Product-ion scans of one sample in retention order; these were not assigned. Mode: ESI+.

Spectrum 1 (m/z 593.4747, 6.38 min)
593.4724:100 / 339.2495:32 / 340.2563:25 / 591.4546:18 / 310.3038:18 / 309.3230:13 / 223.1679:9 / 312.2595:9 / 339.1986:9 / 327.3385:9

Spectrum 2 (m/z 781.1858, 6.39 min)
781.1858:100 / 371.0988:16 / 373.0986:13 / 357.0688:12 / 372.1019:12 / 355.0649:9 / 299.0604:8 / 430.0937:8 / 375.0971:7 / 356.0676:6

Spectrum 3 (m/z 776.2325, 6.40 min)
355.0688:100 / 371.1015:91 / 372.1057:70 / 223.0665:62 / 299.0611:56 / 359.0274:46 / 445.1254:43 / 429.0876:41 / 266.9975:40 / 356.0714:34

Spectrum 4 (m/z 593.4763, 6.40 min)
593.4743:100 / 339.2484:60 / 310.3160:25 / 317.2017:24 / 279.2302:21 / 298.2281:10 / 511.2520:10 / 268.0186:9 / 299.2566:9 / 328.3357:9

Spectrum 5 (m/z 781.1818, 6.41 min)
781.1854:100 / 297.0820:14 / 267.0020:13 / 371.0980:12 / 300.0650:11 / 357.0574:10 / 355.0735:9 / 356.0748:9 / 722.5549:8 / 373.1087:8

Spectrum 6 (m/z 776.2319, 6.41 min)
371.1054:100 / 372.0976:78 / 355.0696:68 / 356.0750:46 / 445.1226:46 / 285.0074:40 / 299.0604:39 / 357.0779:33 / 184.0744:28 / 359.0238:28

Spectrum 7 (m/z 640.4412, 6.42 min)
640.4460:100 / 603.4337:27 / 605.4521:19 / 637.4309:19 / 638.6176:10 / 606.4552:9 / 638.4329:9 / 190.9059:9 / 637.5259:7 / 601.4360:7

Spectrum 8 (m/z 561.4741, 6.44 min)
559.5205:100 / 559.4695:44 / 321.2749:22 / 405.3726:18 / 316.1445:16 / 463.3809:16 / 238.9099:13 / 196.1391:13 / 122.1030:12 / 282.2777:12

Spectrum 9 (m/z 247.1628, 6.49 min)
124.0872:100 / 125.0892:17 / 80.9471:15 / 107.0599:13 / 194.9958:8 / 165.1131:5 / 166.1101:4

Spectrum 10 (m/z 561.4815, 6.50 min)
561.4881:100 / 559.5141:97 / 532.2657:10 / 242.8504:10 / 215.0545:8 / 323.9252:8 / 419.3912:8 / 206.8953:8 / 230.8972:8 / 405.3683:8

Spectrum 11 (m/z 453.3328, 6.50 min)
453.3338:100 / 187.0354:76 / 205.0450:9 / 382.0757:6 / 293.8914:6 / 381.7942:6 / 157.0879:6 / 289.0305:6 / 155.1411:5 / 393.2273:5

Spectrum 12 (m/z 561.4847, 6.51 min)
561.4891:100 / 559.5186:58 / 310.3068:12 / 107.0843:8 / 449.3592:7 / 98.1072:7 / 393.2001:7 / 435.3483:6 / 519.3762:6 / 217.0313:6

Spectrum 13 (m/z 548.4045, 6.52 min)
548.4116:100 / 217.0783:47 / 308.0490:42 / 338.8595:42 / 545.3853:41 / 213.1220:36 / 239.1127:36 / 143.0846:35 / 158.9681:35 / 353.0891:35

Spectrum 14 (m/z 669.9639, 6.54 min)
669.9630:100 / 284.8144:20 / 311.3010:19 / 446.9835:18 / 535.2575:18 / 358.7457:16 / 666.9870:16 / 239.0557:16 / 302.9380:15 / 502.7343:15

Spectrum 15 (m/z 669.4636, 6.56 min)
669.4628:100 / 667.4028:13 / 666.9778:12 / 633.3339:10 / 660.2062:9 / 185.8895:8 / 80.9474:8 / 156.9883:8 / 231.2017:7 / 151.0493:7

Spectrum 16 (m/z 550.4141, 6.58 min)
143.0852:100 / 547.4250:95 / 547.3884:90 / 121.1010:85 / 190.9012:80 / 200.1535:80 / 298.3457:80 / 356.1813:80 / 267.2098:77 / 547.4555:75

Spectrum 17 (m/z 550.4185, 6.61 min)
550.4167:100 / 458.3531:27 / 131.0856:25 / 459.3625:16 / 161.1367:16 / 548.4198:14 / 157.1038:14 / 298.3570:14 / 184.1269:13 / 211.1521:13

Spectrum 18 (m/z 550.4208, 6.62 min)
550.4166:100 / 459.3577:24 / 121.1024:23 / 135.1159:19 / 209.1331:17 / 489.3486:16 / 119.0848:16 / 80.9484:15 / 147.1213:15 / 548.6062:14

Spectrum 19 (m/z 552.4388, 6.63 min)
550.6299:100 / 550.4140:12 / 458.3650:9 / 147.1151:8 / 173.1344:6 / 135.1194:5 / 235.1439:5 / 185.1363:4 / 209.1308:4 / 145.0993:4

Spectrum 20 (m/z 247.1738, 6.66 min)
124.0872:100 / 80.9483:15 / 125.0904:10 / 165.1125:8 / 206.1391:8 / 148.0920:7 / 135.9711:5 / 230.1422:5 / 189.1168:4

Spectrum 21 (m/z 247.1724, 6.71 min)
124.0863:100 / 206.1394:31 / 125.0850:10 / 189.1004:8 / 148.0871:6 / 191.0620:5 / 235.8965:5

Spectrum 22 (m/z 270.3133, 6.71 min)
270.3158:100 / 254.2474:12 / 85.0284:7 / 96.0902:7 / 242.2376:5

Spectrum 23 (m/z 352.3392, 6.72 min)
329.3247:100 / 352.3354:34 / 311.3096:19 / 347.3279:17 / 127.0925:15 / 255.2585:10 / 232.0842:10 / 77.0456:10 / 167.0324:9 / 109.0732:9

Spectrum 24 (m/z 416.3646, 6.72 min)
416.3665:100 / 151.0761:29 / 80.9481:23 / 190.8983:9 / 164.0830:9 / 161.0947:8 / 414.2910:8 / 188.9949:7 / 191.0647:7 / 297.2841:7

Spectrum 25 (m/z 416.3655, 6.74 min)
416.3661:100 / 80.9489:30 / 151.0764:27 / 192.1116:19 / 150.0662:18 / 82.9439:16 / 107.9661:14 / 152.0832:11 / 191.0409:10 / 161.1371:9

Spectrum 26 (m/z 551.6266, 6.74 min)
551.6285:100 / 298.3480:27 / 145.1007:26 / 313.3238:20 / 267.2314:17 / 548.4819:16 / 242.8452:14 / 270.8878:14 / 315.9331:14 / 383.2412:13

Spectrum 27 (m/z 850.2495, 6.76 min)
355.0687:100 / 371.1007:96 / 223.0619:50 / 445.1171:45 / 299.0606:39 / 373.0974:27 / 429.0876:24 / 430.0839:20 / 356.0710:18 / 297.0891:16

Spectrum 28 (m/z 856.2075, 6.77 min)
856.2057:100 / 357.0656:44 / 430.0948:35 / 355.0658:35 / 361.0276:35 / 431.0838:29 / 356.0714:29 / 223.0619:28 / 297.0883:27 / 373.1032:27

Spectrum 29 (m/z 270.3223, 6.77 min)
186.2294:100 / 170.0982:65 / 187.2255:65 / 254.2419:59 / 268.2627:48 / 188.8832:46 / 116.9738:41

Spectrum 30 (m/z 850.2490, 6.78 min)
355.0708:100 / 371.1022:96 / 445.1238:51 / 223.0646:44 / 372.1067:41 / 359.0284:34 / 429.0889:32 / 281.0491:29 / 299.0655:24 / 373.0993:23

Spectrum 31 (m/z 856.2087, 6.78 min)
856.2109:100 / 355.0750:22 / 374.1015:14 / 356.0689:13 / 357.0616:12 / 373.1035:12 / 445.1149:10 / 372.0824:10 / 299.0649:9 / 341.0263:9

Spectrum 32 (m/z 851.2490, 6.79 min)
371.1027:100 / 355.0693:81 / 445.1208:52 / 356.0711:41 / 372.1099:33 / 373.0953:30 / 429.0851:26 / 297.0782:24 / 281.0523:22 / 299.0591:22

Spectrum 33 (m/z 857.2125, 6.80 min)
855.2065:100 / 857.2028:60 / 356.0664:9 / 357.0637:9 / 358.0779:8 / 375.1033:7 / 302.0759:6 / 743.0248:5 / 224.0685:5 / 732.9848:5

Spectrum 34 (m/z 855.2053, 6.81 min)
855.2017:100 / 371.1038:46 / 373.0977:40 / 355.0674:27 / 446.1200:26 / 447.1198:25 / 299.0683:23 / 357.0744:21 / 852.5368:17 / 853.5662:16

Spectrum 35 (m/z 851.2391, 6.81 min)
371.1005:100 / 355.0700:66 / 373.1015:34 / 299.0577:28 / 446.1244:24 / 685.4652:22 / 297.0839:18 / 445.1150:17 / 429.0873:17 / 447.1190:16

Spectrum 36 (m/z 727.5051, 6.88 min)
685.4374:100 / 727.4974:24 / 686.4529:18 / 427.1737:10 / 301.2209:7 / 494.7921:7 / 616.4833:7 / 363.1035:7 / 516.3102:7 / 725.5267:7

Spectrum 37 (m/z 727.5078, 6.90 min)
685.4344:100 / 686.4415:53 / 727.5104:17 / 687.4445:10 / 560.9860:9 / 357.1629:8 / 229.7867:7 / 616.4363:7 / 658.9955:7 / 439.9549:7

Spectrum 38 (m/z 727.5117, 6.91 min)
685.4385:100 / 727.5044:57 / 118.9686:20 / 686.4250:19 / 185.1343:8 / 686.0628:7 / 666.4958:7 / 723.5817:7 / 324.8097:6 / 687.4974:6

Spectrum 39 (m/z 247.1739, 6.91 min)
124.0883:100 / 206.1432:18 / 125.0871:17 / 189.1158:12 / 80.9511:7 / 148.0898:7 / 247.1730:7 / 129.9404:5 / 165.1171:5 / 222.8740:5

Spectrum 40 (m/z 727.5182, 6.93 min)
685.4349:100 / 727.5148:53 / 686.4399:33 / 687.4642:11 / 606.8315:10 / 640.0175:9 / 287.1064:8 / 725.5806:8 / 208.1450:8 / 335.2721:8

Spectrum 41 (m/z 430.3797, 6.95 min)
430.3790:100 / 165.0913:59 / 164.0836:20 / 163.1114:11 / 205.1227:8 / 85.1036:7 / 152.0786:6 / 191.1062:5 / 247.1686:4 / 175.1082:4

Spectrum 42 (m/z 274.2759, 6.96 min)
274.2773:100 / 272.2663:14 / 106.0905:12 / 230.2485:10 / 148.0336:9 / 131.9972:7 / 137.0966:7 / 230.2038:6 / 150.0976:5

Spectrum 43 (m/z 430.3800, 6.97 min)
430.3813:100 / 165.0904:44 / 164.0833:14 / 177.0902:5 / 166.0943:5 / 191.1077:4 / 219.1378:4 / 201.1289:4 / 163.1113:3 / 137.1328:3

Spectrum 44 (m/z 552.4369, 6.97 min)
550.6293:100 / 142.9395:15 / 173.1297:6 / 532.3055:6 / 175.1513:6 / 135.0051:6 / 289.1870:6 / 201.1634:6 / 264.1899:5 / 461.3891:5

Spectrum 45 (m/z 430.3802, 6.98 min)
430.3812:100 / 165.0911:56 / 164.0830:13 / 205.1222:8 / 163.1147:5 / 83.0853:4 / 401.3470:4 / 137.0958:4 / 191.1062:4 / 166.0997:3

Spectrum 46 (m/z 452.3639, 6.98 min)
452.3657:100 / 187.0426:17 / 80.9445:13 / 407.2494:11 / 278.2815:10 / 209.0850:9 / 392.2097:9 / 404.3228:9 / 450.4698:9 / 363.1711:8

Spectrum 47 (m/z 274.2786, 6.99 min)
274.2749:100 / 150.1022:7 / 91.0796:7 / 256.2717:5 / 80.9464:4

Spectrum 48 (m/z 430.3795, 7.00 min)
430.3814:100 / 165.0910:54 / 164.0844:9 / 166.0956:8 / 201.1294:6 / 163.1113:6 / 205.1215:5 / 219.1359:5 / 191.1042:5 / 90.9756:4

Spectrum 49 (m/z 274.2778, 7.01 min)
274.2747:100 / 149.0878:11 / 254.2516:10 / 209.1212:9 / 124.0889:7

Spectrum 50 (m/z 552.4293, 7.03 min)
550.6286:100 / 159.1152:6 / 148.9361:5 / 318.2321:5 / 96.0878:5

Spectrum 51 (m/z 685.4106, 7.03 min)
543.3029:100 / 448.9526:76 / 206.8976:70 / 627.5312:70 / 628.4076:70 / 643.3232:59 / 261.1827:56 / 595.4701:54 / 332.9020:52 / 429.2539:50

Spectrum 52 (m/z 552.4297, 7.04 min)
550.6292:100 / 298.3419:10 / 460.3750:7 / 209.1341:6

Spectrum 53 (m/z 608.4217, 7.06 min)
608.4178:100 / 605.4579:20 / 605.4075:16 / 237.1273:15 / 468.0810:15 / 336.1777:13 / 194.0622:10 / 545.4917:10 / 606.4070:10 / 367.1576:9

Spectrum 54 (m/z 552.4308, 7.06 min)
550.6266:100 / 460.3647:12 / 298.3408:8 / 241.1950:5 / 187.2085:5 / 189.1611:5 / 552.4369:5 / 134.1106:5 / 158.9688:5 / 254.2464:4

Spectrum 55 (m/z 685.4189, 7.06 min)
683.4398:100 / 683.5157:90 / 682.3737:53 / 255.2571:50 / 381.9097:50 / 630.1815:50 / 458.1890:47 / 644.8984:46 / 240.8809:44 / 331.1849:44

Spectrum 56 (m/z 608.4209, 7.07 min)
608.4236:100 / 605.4573:35 / 605.4043:14 / 190.9039:13 / 606.4468:13 / 605.2738:12 / 286.8075:10 / 252.1930:9 / 389.1167:9 / 511.2682:9

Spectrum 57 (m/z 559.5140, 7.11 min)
519.2673:100 / 557.4243:79 / 109.0250:59 / 286.9607:53 / 322.1723:53 / 342.7609:47 / 104.9922:46 / 358.8061:46 / 226.9120:44 / 348.9934:44

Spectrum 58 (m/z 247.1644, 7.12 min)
124.0873:100 / 80.9482:19 / 125.0889:12 / 217.8931:8 / 206.1389:8 / 189.1195:6 / 124.1506:5 / 206.0937:5 / 129.9402:5 / 165.1142:4

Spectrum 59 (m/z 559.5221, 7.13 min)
559.5187:100 / 394.9377:10 / 276.7627:9 / 284.8118:9 / 455.1537:8 / 502.2402:8 / 259.0966:8 / 216.9268:7 / 240.9803:7 / 395.8246:7

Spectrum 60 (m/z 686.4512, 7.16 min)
683.4606:100 / 569.3735:98 / 684.4384:98 / 352.8159:92 / 379.2687:88 / 175.0354:81 / 548.4779:81 / 430.9382:69 / 282.0465:67 / 82.9445:63

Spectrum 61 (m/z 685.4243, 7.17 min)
685.4335:100 / 683.3640:6 / 272.9531:5 / 222.0270:5 / 683.4337:4 / 485.0609:4 / 348.7862:4 / 638.9649:4 / 373.9110:4 / 440.3842:3

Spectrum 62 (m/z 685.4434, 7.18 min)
685.4373:100 / 222.8816:4 / 683.4382:4 / 518.7502:4 / 158.9636:3 / 220.9941:3 / 341.0185:3 / 232.0682:3 / 668.2065:3 / 178.0092:3

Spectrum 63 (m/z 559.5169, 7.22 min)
559.5231:100 / 223.8846:17 / 198.8613:12 / 556.5178:12 / 519.1168:11 / 140.9032:11 / 119.9501:11 / 175.1104:11 / 197.9277:11 / 200.9496:10

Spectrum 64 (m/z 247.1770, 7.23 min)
124.0871:100 / 125.0882:26 / 206.1432:17 / 230.1392:15 / 80.9516:14 / 165.0969:9 / 190.0085:8 / 126.0935:8 / 189.1167:7 / 90.9795:7

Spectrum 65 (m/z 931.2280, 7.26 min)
929.2262:100 / 931.2336:62 / 926.9388:12 / 357.0684:11 / 522.8635:11 / 686.4178:9 / 358.0580:9 / 359.0621:9 / 285.0078:8 / 584.7297:8

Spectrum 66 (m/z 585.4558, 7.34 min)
80.9496:100 / 255.1587:51 / 307.2787:49 / 424.8477:44 / 159.9675:42 / 515.9238:42 / 126.9744:40 / 361.7594:39 / 360.9363:33 / 351.8329:31

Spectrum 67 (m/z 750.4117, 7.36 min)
709.3756:100 / 711.3852:30 / 710.3744:25 / 693.3622:22 / 712.3770:21 / 301.0193:12 / 280.9021:12 / 336.8137:12 / 296.2501:12 / 711.3145:11

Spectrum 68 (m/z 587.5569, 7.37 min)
587.5494:100 / 585.4488:84 / 352.9035:19 / 423.8870:13 / 133.0823:12 / 241.1350:12 / 239.8923:11 / 87.0429:10 / 280.2707:10 / 258.8907:10

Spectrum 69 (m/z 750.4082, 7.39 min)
709.3764:100 / 710.3865:77 / 711.3838:40 / 693.3451:25 / 712.3828:16 / 216.9202:15 / 695.3605:12 / 399.8174:11 / 712.3378:11 / 270.8643:10

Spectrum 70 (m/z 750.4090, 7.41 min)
709.3807:100 / 710.3880:48 / 711.3780:45 / 712.3871:39 / 693.3474:23 / 694.3509:21 / 695.3394:14 / 80.9472:10 / 577.5317:9 / 168.9994:8

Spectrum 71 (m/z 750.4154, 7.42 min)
709.3762:100 / 710.3839:39 / 711.3834:36 / 693.3574:17 / 712.3904:13 / 548.7488:10 / 695.3412:10 / 300.0518:9 / 693.2654:9 / 698.4283:9

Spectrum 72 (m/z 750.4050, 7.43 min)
709.3853:100 / 711.3785:65 / 710.3828:46 / 712.3841:31 / 693.3549:28 / 218.9182:19 / 695.3418:14 / 216.9252:13 / 694.3530:13 / 451.1252:12

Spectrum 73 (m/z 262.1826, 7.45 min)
262.1818:100 / 245.1651:14 / 155.0815:9 / 179.1174:8 / 196.8697:8 / 165.0968:7 / 178.1531:7 / 246.1493:7 / 193.1247:7 / 220.8886:6

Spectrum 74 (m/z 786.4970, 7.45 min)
184.0740:100 / 786.5070:55 / 164.0134:23 / 185.0771:19 / 743.4684:19 / 646.4824:15 / 216.9221:14 / 645.4897:13 / 645.4034:11 / 173.1314:11

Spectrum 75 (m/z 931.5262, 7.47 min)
286.9915:100 / 931.5242:55 / 226.9510:25 / 304.9954:16 / 200.9521:15 / 227.9629:13 / 184.8858:13 / 929.5120:11 / 158.9645:11 / 546.7507:10

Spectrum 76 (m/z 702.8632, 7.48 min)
226.9514:100 / 430.9170:51 / 158.9662:30 / 362.9247:29 / 498.8928:14 / 159.9723:12 / 323.1234:11 / 298.8697:10 / 500.9325:9 / 566.8026:9

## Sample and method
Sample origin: Homo sapiens
Mass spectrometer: maXis
Study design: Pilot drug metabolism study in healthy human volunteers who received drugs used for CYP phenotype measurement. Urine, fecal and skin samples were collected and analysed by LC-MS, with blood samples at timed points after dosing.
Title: DrugMetabolism
